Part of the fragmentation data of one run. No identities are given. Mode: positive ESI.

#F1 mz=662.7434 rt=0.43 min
[126.054,0.29],[128.070,0.06],[138.055,0.17],[144.066,0.21],[166.049,0.07],[166.083,0.06],[178.050,0.06],[184.059,0.08],[186.076,0.52],[187.077,0.07],[196.060,0.13],[204.086,0.52],[205.090,0.07],[214.069,0.17],[273.109,0.30],[274.110,0.08],[291.119,1.00],[292.121,0.15],[374.157,0.06],[418.181,0.12],[436.196,0.27],[437.199,0.09]

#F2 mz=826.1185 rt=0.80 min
[146.061,0.02],[188.071,0.33],[189.074,0.04],[205.097,0.07],[540.010,0.02],[622.029,1.00],[623.032,0.13]

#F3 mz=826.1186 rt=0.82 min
[146.060,0.03],[188.070,0.30],[189.074,0.04],[205.098,0.08],[540.003,0.02],[622.028,1.00],[623.032,0.13],[624.035,0.02]

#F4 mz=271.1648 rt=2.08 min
[80.049,0.09],[94.062,0.08],[97.074,0.06],[107.062,0.06],[108.082,0.09],[112.032,0.07],[117.064,0.07],[130.999,0.12],[134.094,0.09],[136.075,0.12],[144.081,0.06],[144.099,0.06],[149.072,0.09],[170.079,0.06],[171.111,0.19],[176.089,0.08],[180.103,0.06],[189.007,0.07],[189.863,0.08],[198.942,0.06],[247.052,0.06],[271.163,1.00]

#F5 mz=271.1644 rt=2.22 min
[107.061,0.07],[108.083,0.19],[116.981,0.07],[126.054,0.06],[136.075,0.11],[143.071,0.06],[146.105,0.07],[154.086,0.15],[158.099,0.06],[169.083,0.08],[171.112,0.19],[173.987,0.08],[177.008,0.11],[182.988,0.08],[189.014,0.07],[195.112,0.06],[207.098,0.08],[215.155,0.06],[226.119,0.06],[247.087,0.07],[253.155,0.11],[271.165,1.00]

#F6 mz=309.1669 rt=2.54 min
[98.058,0.12],[112.040,0.25],[124.086,0.29],[133.078,0.13],[134.066,0.12],[149.069,0.15],[163.059,0.13],[182.058,0.11],[188.072,0.11],[188.148,0.13],[191.122,0.16],[192.108,0.11],[193.098,0.47],[194.026,0.13],[209.043,0.12],[210.140,0.12],[211.109,1.00],[241.109,0.29],[255.145,0.12],[260.152,0.13],[261.127,0.14],[266.127,0.18]

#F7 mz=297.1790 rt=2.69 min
[103.052,0.10],[108.057,0.08],[110.100,0.08],[121.065,0.09],[134.105,0.12],[136.055,0.09],[136.077,0.10],[149.105,0.09],[156.074,0.12],[161.076,0.07],[162.088,0.09],[178.128,0.08],[183.104,0.07],[187.123,0.07],[188.110,0.09],[190.120,0.09],[197.131,0.12],[198.111,0.11],[241.034,0.09],[279.165,0.11],[279.195,0.07],[297.180,1.00]

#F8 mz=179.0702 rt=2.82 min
[91.055,0.19],[93.058,0.05],[94.042,0.10],[95.051,0.07],[103.059,0.04],[107.050,0.15],[118.042,0.05],[118.066,0.06],[122.037,0.32],[135.043,0.08],[136.052,0.05],[136.086,0.05],[137.058,1.00],[138.062,0.17],[151.077,0.08],[164.045,0.17],[165.050,0.08],[179.072,0.17]

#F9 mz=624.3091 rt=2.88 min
[393.971,0.04],[455.988,0.03],[475.995,0.04],[477.989,0.06],[540.006,0.14],[541.009,0.02],[558.018,0.05],[622.029,1.00]

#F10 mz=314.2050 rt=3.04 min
[102.090,0.07],[105.032,0.06],[110.071,0.07],[123.090,0.06],[140.106,0.08],[149.056,0.09],[154.098,0.07],[165.024,0.07],[168.110,0.07],[172.109,1.00],[183.152,0.06],[197.072,0.08],[213.086,0.06],[214.103,0.06],[221.041,0.06],[233.085,0.07],[235.051,0.08],[235.083,0.06],[237.018,0.07],[269.097,0.06],[312.113,0.08],[314.207,0.44]

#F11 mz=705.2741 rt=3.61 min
[116.071,0.11],[120.080,0.15],[180.104,0.14],[252.128,0.14],[253.132,0.13],[307.075,0.10],[424.110,0.12],[426.145,0.12],[443.151,0.42],[444.163,0.22],[461.174,1.00],[462.175,0.30],[500.301,0.10],[503.165,0.12],[560.226,0.20],[571.230,0.15],[578.214,0.57],[579.209,0.29],[606.316,0.11],[677.282,0.13],[678.291,0.13],[703.265,0.12]

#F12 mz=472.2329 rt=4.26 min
[132.081,0.02],[163.110,0.02],[175.108,0.02],[182.096,0.10],[183.102,1.00],[184.105,0.13],[230.126,0.02],[238.143,0.02]

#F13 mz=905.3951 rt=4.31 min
[84.045,0.05],[120.081,0.08],[183.102,0.05],[197.129,0.12],[256.120,0.04],[381.225,0.05],[413.160,0.07],[436.253,0.05],[483.753,0.05],[514.744,0.04],[532.158,0.04],[580.702,0.05],[672.718,0.05],[722.875,0.05],[737.621,0.05],[739.363,0.05],[756.634,0.04],[785.365,0.05],[815.792,0.05],[901.263,0.05],[903.412,0.07],[905.393,1.00]

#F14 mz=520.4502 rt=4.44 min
[130.085,0.13],[133.100,0.09],[145.099,0.10],[157.100,0.09],[173.136,0.10],[187.148,0.14],[189.160,0.10],[201.162,0.08],[215.142,0.10],[219.135,0.09],[396.324,0.12],[432.359,0.10],[447.293,0.10],[467.398,0.09],[485.371,0.18],[485.405,0.12],[485.433,0.14],[503.375,0.14],[503.422,0.23],[504.424,0.09],[517.355,0.10],[520.446,1.00]

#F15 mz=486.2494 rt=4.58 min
[109.100,0.02],[145.103,0.02],[161.133,0.02],[187.148,0.03],[196.113,0.09],[197.118,1.00],[198.122,0.10],[353.247,0.05],[371.257,0.12],[372.267,0.03]

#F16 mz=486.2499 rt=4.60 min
[133.102,0.03],[135.119,0.03],[143.089,0.05],[145.100,0.07],[147.117,0.03],[159.114,0.04],[161.095,0.03],[161.132,0.04],[173.136,0.04],[175.148,0.06],[183.113,0.04],[185.133,0.04],[187.112,0.03],[187.145,0.03],[196.113,0.15],[197.117,1.00],[198.121,0.22],[221.154,0.04],[233.156,0.04],[353.256,0.03],[371.257,0.09],[427.214,0.03]

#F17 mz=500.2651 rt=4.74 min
[99.082,0.04],[119.045,0.04],[133.098,0.05],[147.116,0.05],[169.104,0.05],[171.118,0.04],[173.130,0.06],[177.080,0.05],[185.135,0.07],[187.146,0.12],[196.116,0.12],[197.116,0.71],[210.126,0.29],[211.098,0.23],[211.134,1.00],[212.101,0.07],[212.139,0.13],[215.142,0.06],[409.198,0.04],[411.198,0.05],[437.265,0.04],[500.264,0.16]

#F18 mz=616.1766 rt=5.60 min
[115.089,0.01],[167.021,0.02],[377.005,0.01],[407.175,0.01],[475.688,0.01],[493.236,0.02],[498.152,0.04],[521.241,0.02],[523.286,0.02],[524.286,0.03],[543.148,0.03],[556.147,0.02],[556.181,0.02],[557.164,0.52],[558.163,0.14],[558.243,0.01],[559.168,0.02],[559.303,0.02],[613.348,0.02],[614.183,0.09],[614.349,0.02],[616.176,1.00]

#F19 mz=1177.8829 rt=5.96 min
[339.268,0.06],[357.278,1.00],[358.281,0.24],[359.286,0.03],[375.289,0.17],[376.293,0.04],[767.580,0.03],[785.590,0.14],[786.595,0.07]

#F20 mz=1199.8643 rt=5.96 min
[415.282,1.00],[416.285,0.26],[417.288,0.03],[433.292,0.24],[434.295,0.06],[807.573,0.19],[808.576,0.09],[809.579,0.03]

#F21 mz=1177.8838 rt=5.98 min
[339.268,0.06],[357.278,1.00],[358.282,0.24],[359.285,0.03],[375.289,0.15],[376.294,0.03],[767.580,0.02],[785.591,0.09],[786.594,0.05]

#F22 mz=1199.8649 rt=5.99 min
[413.265,0.09],[414.270,0.02],[415.281,1.00],[416.285,0.25],[417.288,0.03],[433.292,0.26],[434.296,0.06],[807.572,0.13],[808.578,0.06]

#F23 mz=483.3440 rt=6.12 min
[95.084,0.02],[124.997,0.02],[158.089,0.02],[159.078,0.02],[171.119,0.02],[175.151,0.04],[184.073,0.16],[185.131,0.03],[194.980,0.02],[208.219,0.02],[215.038,0.02],[215.178,0.02],[246.959,0.03],[299.256,0.03],[318.894,0.02],[353.019,0.02],[367.034,0.02],[367.215,0.02],[371.212,0.02],[380.076,0.02],[436.160,0.03],[483.343,1.00]

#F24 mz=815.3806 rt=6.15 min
[84.084,0.09],[136.074,0.09],[159.091,0.15],[200.998,0.11],[201.161,0.12],[203.015,0.09],[203.177,0.09],[205.195,0.10],[235.165,0.09],[247.168,0.12],[288.133,0.09],[315.026,0.09],[327.131,0.09],[359.023,0.25],[361.038,0.39],[377.031,0.80],[394.357,0.12],[439.360,0.17],[440.364,0.10],[515.238,0.09],[695.396,0.10],[815.382,1.00]

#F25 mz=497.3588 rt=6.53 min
[104.106,0.11],[125.000,0.04],[184.073,1.00],[185.076,0.07],[258.109,0.03],[313.273,0.06],[478.327,0.03],[497.357,0.13]

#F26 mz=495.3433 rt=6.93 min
[104.109,0.04],[121.102,0.05],[145.098,0.04],[146.113,0.04],[161.134,0.07],[175.059,0.04],[187.150,0.05],[193.153,0.04],[204.957,0.04],[217.044,0.04],[219.177,0.04],[235.017,0.04],[261.186,0.09],[280.966,0.04],[299.194,0.04],[323.062,0.04],[413.197,0.06],[415.219,0.05],[455.350,0.04],[459.290,0.04],[493.331,0.04],[495.347,1.00]

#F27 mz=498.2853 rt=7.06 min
[196.111,0.05],[197.118,0.41],[198.121,0.08],[210.128,0.10],[211.134,1.00],[212.137,0.18],[498.285,0.34]

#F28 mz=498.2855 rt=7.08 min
[196.112,0.07],[197.118,0.52],[198.122,0.05],[210.127,0.11],[211.134,1.00],[212.137,0.16],[225.148,0.02],[498.286,0.32]

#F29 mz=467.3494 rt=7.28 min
[106.071,0.08],[107.086,0.08],[112.113,0.11],[119.090,0.10],[121.102,0.17],[136.075,0.15],[147.042,0.21],[155.009,0.19],[165.058,0.13],[171.120,0.08],[175.145,0.17],[177.122,0.09],[182.086,0.09],[185.138,0.09],[196.927,0.08],[203.179,0.16],[204.058,0.08],[229.191,0.08],[242.032,0.09],[294.311,0.13],[304.982,0.08],[467.350,1.00]

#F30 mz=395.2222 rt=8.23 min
[116.978,0.19],[134.994,0.15],[142.999,0.15],[148.962,0.37],[149.014,0.17],[157.015,0.14],[158.995,0.23],[162.989,0.16],[170.994,0.33],[173.012,0.38],[174.990,1.00],[176.986,0.26],[177.003,0.28],[181.051,0.18],[185.008,0.31],[189.006,0.64],[191.019,0.18],[195.066,0.15],[199.025,0.17],[203.021,0.24],[347.187,0.15],[349.191,0.14]

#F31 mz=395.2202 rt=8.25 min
[116.972,0.34],[130.999,0.22],[143.001,0.20],[148.961,0.38],[149.010,0.19],[150.957,0.18],[157.014,0.26],[158.996,0.22],[167.037,0.34],[169.030,0.18],[170.995,0.48],[173.011,0.36],[174.990,0.84],[176.986,0.21],[177.006,0.58],[185.010,0.26],[189.005,1.00],[191.001,0.49],[195.071,0.35],[199.027,0.22],[203.023,0.36],[329.179,0.19]

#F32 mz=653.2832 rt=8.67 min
[99.026,0.08],[115.091,0.10],[143.090,0.10],[147.117,0.15],[162.905,0.08],[199.006,0.08],[265.223,0.09],[273.037,0.09],[304.227,0.07],[312.251,0.08],[329.093,0.30],[338.771,0.11],[353.007,0.13],[386.165,0.07],[395.377,0.07],[409.069,0.40],[485.095,0.15],[486.101,0.09],[541.155,0.37],[597.216,1.00],[598.224,0.29],[653.279,0.54]

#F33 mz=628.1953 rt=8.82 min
[167.054,0.14],[223.065,0.53],[224.055,0.11],[225.046,0.42],[227.049,0.10],[267.004,0.19],[281.048,0.19],[285.009,0.43],[286.016,0.20],[299.061,0.52],[303.020,0.34],[355.069,1.00],[356.083,0.31],[357.068,0.28],[358.061,0.16],[359.035,0.35],[371.096,0.16],[372.112,0.09],[373.083,0.10],[374.079,0.09],[389.795,0.09],[429.085,0.09]

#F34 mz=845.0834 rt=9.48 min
[117.089,0.10],[142.946,0.04],[175.134,0.11],[233.174,0.05],[331.207,0.06],[389.251,0.15],[447.292,0.09],[448.299,0.07],[488.326,0.04],[505.338,0.17],[506.333,0.04],[563.382,0.06],[564.378,0.05],[621.422,0.17],[678.435,0.04],[679.472,0.09],[680.476,0.04],[737.500,0.12],[763.485,0.04],[795.547,0.06],[796.546,0.05],[845.084,1.00]

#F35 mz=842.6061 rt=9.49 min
[115.077,0.19],[117.090,0.77],[157.120,0.27],[233.176,0.76],[255.155,0.21],[313.206,0.42],[331.213,0.19],[389.248,0.56],[429.278,0.18],[447.288,0.38],[448.292,0.21],[505.334,1.00],[506.340,0.38],[563.377,0.81],[564.380,0.25],[621.418,0.96],[622.416,0.28],[678.440,0.18],[679.464,0.60],[680.476,0.23],[737.498,0.47],[795.548,0.27]

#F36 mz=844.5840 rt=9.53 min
[115.078,0.05],[117.092,0.05],[137.021,0.08],[140.069,0.05],[162.909,0.06],[177.115,0.07],[273.190,0.06],[284.814,0.10],[299.052,0.05],[327.011,0.06],[331.209,0.06],[389.254,0.11],[424.728,0.05],[429.715,0.05],[447.293,0.13],[563.368,0.15],[621.412,0.07],[679.454,0.08],[680.457,0.07],[737.495,0.07],[816.272,0.05],[844.580,1.00]

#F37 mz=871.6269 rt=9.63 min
[117.092,0.92],[157.122,0.54],[175.130,0.74],[215.142,0.36],[233.176,0.45],[291.222,0.39],[313.194,0.38],[331.209,0.60],[371.242,0.33],[389.252,0.93],[447.288,0.72],[505.339,0.93],[506.341,0.42],[563.381,0.87],[621.421,0.98],[622.413,0.32],[679.462,0.93],[681.459,0.32],[737.497,1.00],[738.509,0.36],[795.543,0.66],[853.583,0.57]

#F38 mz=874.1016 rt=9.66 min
[99.082,0.04],[117.090,0.05],[175.136,0.05],[197.119,0.04],[371.245,0.04],[389.253,0.17],[429.286,0.04],[447.293,0.10],[448.293,0.06],[505.334,0.12],[506.345,0.05],[563.371,0.10],[564.392,0.04],[621.419,0.11],[622.424,0.06],[623.427,0.04],[679.464,0.13],[680.474,0.04],[737.500,0.05],[795.544,0.13],[853.587,0.05],[874.102,1.00]

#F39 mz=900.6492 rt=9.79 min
[117.090,0.55],[157.120,0.27],[159.136,0.26],[233.180,0.31],[367.280,0.25],[371.245,0.23],[389.254,0.48],[447.292,1.00],[505.336,0.34],[506.347,0.32],[563.382,0.57],[564.383,0.31],[564.505,0.38],[621.426,0.74],[622.431,0.36],[679.465,0.47],[680.463,0.22],[737.503,0.44],[738.508,0.42],[795.546,0.42],[852.566,0.21],[853.588,0.53]

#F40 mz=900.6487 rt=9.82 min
[117.091,0.93],[175.134,0.90],[176.140,0.22],[233.177,0.36],[313.200,0.28],[349.260,0.21],[371.244,0.29],[389.248,0.49],[390.262,0.24],[447.297,0.99],[505.330,0.67],[563.377,0.24],[564.492,0.24],[603.418,0.21],[619.392,0.24],[621.413,0.67],[677.426,0.26],[679.461,0.46],[737.497,1.00],[738.497,0.30],[795.539,0.58],[853.591,0.60]

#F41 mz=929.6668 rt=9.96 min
[99.084,0.30],[117.094,0.23],[175.133,0.29],[233.176,0.45],[367.267,0.19],[389.254,0.38],[418.292,0.19],[447.292,0.48],[505.340,0.61],[563.379,0.61],[564.379,0.24],[619.396,0.22],[621.415,1.00],[622.418,0.35],[679.451,0.60],[737.499,0.24],[795.557,0.44],[797.548,0.27],[853.592,0.44],[854.585,0.19],[911.625,0.31],[912.642,0.19]

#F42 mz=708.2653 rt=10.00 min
[317.041,0.02],[333.063,0.03],[433.120,0.02],[611.182,0.03],[651.211,0.10],[652.221,0.02],[653.215,0.02],[667.239,1.00],[667.743,0.04],[668.240,0.38],[669.235,0.41],[670.236,0.12],[671.222,0.05],[685.249,0.06],[686.259,0.03],[687.245,0.05],[708.266,0.03]

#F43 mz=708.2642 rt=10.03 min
[333.073,0.06],[343.063,0.02],[383.087,0.04],[433.120,0.06],[435.110,0.03],[579.519,0.02],[611.183,0.04],[651.204,0.15],[652.216,0.05],[653.212,0.06],[667.240,1.00],[667.748,0.05],[668.242,0.45],[668.754,0.03],[669.240,0.51],[670.238,0.17],[671.223,0.06],[685.245,0.09],[686.253,0.06],[687.253,0.04],[688.250,0.03],[708.268,0.05]

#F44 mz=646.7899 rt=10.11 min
[99.081,0.31],[117.089,0.25],[175.132,0.27],[176.065,0.27],[233.174,0.36],[331.212,0.25],[380.245,0.26],[389.256,0.71],[447.291,0.96],[467.315,1.00],[496.329,0.37],[503.325,0.32],[505.336,0.80],[553.372,0.26],[554.374,0.43],[563.376,0.79],[564.376,0.38],[574.377,0.25],[583.392,0.27],[621.415,0.75],[622.424,0.23],[641.427,0.25]

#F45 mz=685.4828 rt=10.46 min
[117.093,0.26],[175.134,0.38],[233.172,0.28],[313.202,0.22],[389.255,0.34],[390.260,0.27],[409.264,0.49],[447.293,1.00],[448.309,0.26],[467.309,0.51],[496.338,0.34],[503.320,0.25],[505.335,0.99],[506.333,0.23],[525.865,0.19],[554.367,0.22],[563.375,0.81],[612.407,0.24],[621.414,0.54],[622.434,0.33],[679.459,0.56],[680.471,0.32]

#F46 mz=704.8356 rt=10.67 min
[117.089,0.27],[175.133,0.50],[233.172,0.20],[313.198,0.28],[331.208,0.21],[380.239,0.22],[389.250,0.79],[390.257,0.28],[409.266,0.23],[438.289,0.32],[447.290,1.00],[467.307,0.56],[496.320,0.33],[505.335,0.51],[506.337,0.21],[525.359,0.33],[554.872,0.23],[563.381,0.49],[583.403,0.20],[621.429,0.57],[622.422,0.19],[679.452,0.52]

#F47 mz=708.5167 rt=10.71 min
[184.894,0.06],[380.257,0.07],[390.252,0.05],[438.278,0.07],[439.204,0.24],[448.293,0.05],[495.268,0.98],[496.268,0.25],[496.346,0.06],[551.326,0.83],[552.331,0.31],[553.338,0.15],[607.386,0.62],[608.392,0.19],[609.400,0.05],[610.388,0.06],[663.451,0.48],[664.461,0.30],[680.473,0.05],[706.146,0.81],[706.485,1.00],[706.815,0.51]

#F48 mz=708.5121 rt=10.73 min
[132.984,0.03],[383.141,0.07],[389.250,0.03],[439.203,0.15],[440.217,0.07],[447.302,0.03],[495.267,1.00],[496.271,0.28],[497.272,0.03],[551.329,0.95],[552.333,0.43],[553.331,0.09],[563.374,0.02],[607.393,0.93],[608.394,0.26],[609.401,0.09],[663.454,0.75],[664.461,0.37],[665.464,0.03],[706.153,0.15],[706.483,0.31],[706.819,0.18]

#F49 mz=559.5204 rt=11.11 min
[162.052,0.05],[194.071,0.03],[206.894,0.03],[252.133,0.04],[265.120,0.04],[389.278,0.03],[559.515,1.00]

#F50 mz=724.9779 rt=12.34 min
[129.103,0.02],[560.998,0.03],[562.008,0.03],[582.020,0.11],[599.930,0.03],[602.028,0.07],[617.939,0.04],[622.037,0.03],[637.944,0.04],[663.938,0.03],[665.958,0.03],[681.953,0.12],[683.950,0.20],[684.946,0.03],[685.951,0.08],[701.961,1.00],[702.961,0.20],[703.959,0.40],[711.955,0.16],[712.958,0.03],[713.958,0.06],[724.971,0.05]

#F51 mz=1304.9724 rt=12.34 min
[204.086,0.02],[681.953,0.03],[683.951,0.14],[685.950,0.06],[701.960,1.00],[702.961,0.16],[703.960,0.30],[704.971,0.02],[711.957,0.12],[713.957,0.03],[1191.051,0.02],[1304.975,0.16]

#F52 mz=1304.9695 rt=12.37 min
[602.018,0.02],[681.946,0.03],[683.952,0.18],[685.951,0.09],[701.960,1.00],[702.966,0.14],[703.959,0.42],[704.967,0.04],[711.954,0.13],[1191.135,0.02],[1304.970,0.22]

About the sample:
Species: Mus musculus
MS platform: impact
Study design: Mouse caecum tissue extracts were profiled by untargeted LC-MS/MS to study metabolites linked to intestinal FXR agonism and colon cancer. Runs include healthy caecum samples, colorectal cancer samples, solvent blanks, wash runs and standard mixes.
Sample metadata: extract: methanol-water (1:1); health: healthy; material: caecum tissue; method: C18 RP-UHPLC, Bruker Maxis Impact, positive ESI
Project: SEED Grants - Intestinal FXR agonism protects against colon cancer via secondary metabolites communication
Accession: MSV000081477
